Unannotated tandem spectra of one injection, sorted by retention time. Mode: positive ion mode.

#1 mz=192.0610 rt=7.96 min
<pre>
<128.0193, 1000>
<100.0246, 450>
<105.0035, 303>
<86.9931, 284>
<68.9827, 169>
<146.0296, 163>
<82.0143, 143>
<151.0351, 131>
<118.0349, 106>
<110.0089, 102>
<56.9654, 59>
<55.0548, 46>
<68.9527, 41>
<123.9646, 33>
<123.0140, 33>
<123.0404, 24>
<169.0346, 23>
<60.9584, 22>
<105.0700, 22>
<68.9433, 17>
<64.9279, 16>
<89.0388, 15>
<140.0297, 14>
<168.9767, 12>
<140.0095, 11>
<90.0423, 11>
<63.0357, 11>
<115.9017, 11>
</pre>

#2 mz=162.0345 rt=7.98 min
<pre>
<55.0549, 1000>
<130.0247, 683>
<146.0119, 314>
<78.9676, 291>
<120.9805, 288>
<100.0246, 270>
<135.9913, 150>
<121.0194, 133>
<112.0413, 130>
<138.9908, 99>
<118.0351, 84>
<102.9702, 83>
<82.0143, 80>
<77.0088, 76>
<58.9983, 61>
<121.0463, 60>
<56.9654, 58>
<98.0308, 51>
<117.9809, 51>
<154.9682, 50>
<136.9575, 45>
<81.0010, 44>
<159.0072, 44>
<115.0117, 36>
<154.9860, 36>
<53.0392, 35>
<84.9602, 35>
<62.9905, 32>
</pre>

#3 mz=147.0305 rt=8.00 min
<pre>
<124.0150, 1000>
<123.9644, 190>
<97.0079, 187>
<64.9278, 147>
<142.0253, 111>
<78.9975, 109>
<147.0307, 108>
<60.9870, 88>
<122.0192, 49>
<99.0035, 30>
<56.0582, 26>
<55.0548, 22>
<83.0689, 19>
<61.0112, 17>
<120.0237, 16>
<105.9540, 14>
<100.9993, 12>
<65.0061, 10>
<80.9932, 10>
</pre>

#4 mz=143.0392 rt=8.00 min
<pre>
<120.0237, 1000>
<97.0079, 722>
<78.9975, 302>
<125.0234, 187>
<60.9583, 172>
<60.9871, 143>
<97.0287, 140>
<138.0339, 88>
<102.0134, 73>
<69.0340, 44>
<78.8894, 44>
<101.0714, 40>
<96.9790, 37>
<71.9753, 37>
<55.0548, 36>
</pre>

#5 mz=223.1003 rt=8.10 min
<pre>
<176.9804, 1000>
<199.9964, 422>
<194.9911, 148>
<158.9699, 122>
<174.9848, 70>
<181.9858, 36>
<140.9592, 25>
<156.9742, 22>
<149.0233, 14>
<56.9654, 13>
</pre>

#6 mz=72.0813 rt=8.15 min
<pre>
<72.0813, 1000>
<55.0549, 416>
<57.0579, 142>
<53.0392, 10>
<56.0501, 10>
</pre>

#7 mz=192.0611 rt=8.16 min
<pre>
<128.0193, 1000>
<100.0246, 429>
<105.0035, 316>
<86.9931, 294>
<68.9827, 204>
<146.0296, 161>
<82.0143, 125>
<151.0351, 118>
<118.0350, 95>
<110.0089, 89>
<123.0139, 48>
<123.9645, 35>
<68.9527, 28>
<108.0893, 27>
<169.0347, 25>
<134.1046, 20>
<169.0459, 18>
<123.0404, 18>
<56.9654, 15>
<106.0733, 14>
<64.9278, 14>
<68.9433, 14>
<91.0547, 14>
<105.0700, 14>
<55.0549, 14>
<148.1201, 13>
<81.0703, 13>
<108.0530, 12>
</pre>

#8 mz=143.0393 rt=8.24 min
<pre>
<120.0237, 1000>
<97.0079, 696>
<78.9975, 301>
<60.9583, 230>
<60.9871, 220>
<125.0234, 186>
<97.0288, 181>
<102.0133, 116>
<138.0340, 51>
<73.9542, 42>
<60.0450, 41>
<58.0584, 40>
<100.9364, 40>
<54.0755, 37>
</pre>

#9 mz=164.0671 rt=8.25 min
<pre>
<100.0247, 1000>
<118.0350, 381>
<82.0143, 149>
<123.0404, 123>
<141.0507, 83>
<136.0454, 32>
<140.0296, 25>
<105.0371, 23>
<58.9983, 20>
<141.0329, 20>
<159.0614, 16>
<164.0664, 11>
</pre>

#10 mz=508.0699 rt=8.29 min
<pre>
<142.9385, 1000>
<216.2202, 199>
<104.9926, 187>
<266.0620, 99>
<241.0119, 78>
<147.0233, 78>
<61.0113, 75>
<55.0548, 74>
<97.0083, 64>
<408.1091, 59>
<204.8781, 48>
<207.0266, 45>
<206.1720, 44>
<481.8151, 43>
<273.0008, 43>
<413.9251, 43>
<64.9963, 42>
<63.9296, 41>
<385.7420, 40>
<74.0313, 40>
<57.9743, 38>
<218.0467, 38>
<124.0824, 38>
<305.8753, 38>
<74.0298, 37>
<69.8953, 37>
<65.9045, 34>
</pre>

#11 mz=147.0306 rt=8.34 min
<pre>
<124.0150, 1000>
<97.0080, 185>
<123.9644, 164>
<64.9279, 145>
<78.9975, 108>
<147.0308, 107>
<142.0254, 99>
<60.9871, 94>
<122.0193, 46>
<99.0036, 32>
<56.0582, 26>
<55.0549, 22>
<105.9540, 15>
<83.0689, 14>
<91.0545, 13>
<119.0858, 13>
<102.0455, 13>
<120.0238, 13>
<80.9932, 12>
<61.0112, 12>
<100.9993, 11>
<65.0062, 10>
<82.9888, 10>
</pre>

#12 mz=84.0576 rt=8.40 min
<pre>
<84.0561, 1000>
<56.0501, 259>
<67.0297, 34>
</pre>

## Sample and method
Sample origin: Arabidopsis thaliana
Instrument: Q Exactive
Study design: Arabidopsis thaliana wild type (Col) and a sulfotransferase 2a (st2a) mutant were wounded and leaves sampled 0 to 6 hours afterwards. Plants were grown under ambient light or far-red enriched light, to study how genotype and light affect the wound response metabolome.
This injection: setting: far-red enriched light; time: 1 h after wounding; material: leaves; extract: methanol-water (1:1); method: C18 reverse phase, positive ESI, Q Exactive; genotype: wild type (Col); treatment: wounding
Project: Athaliana WT mutant 0-6h positive mode
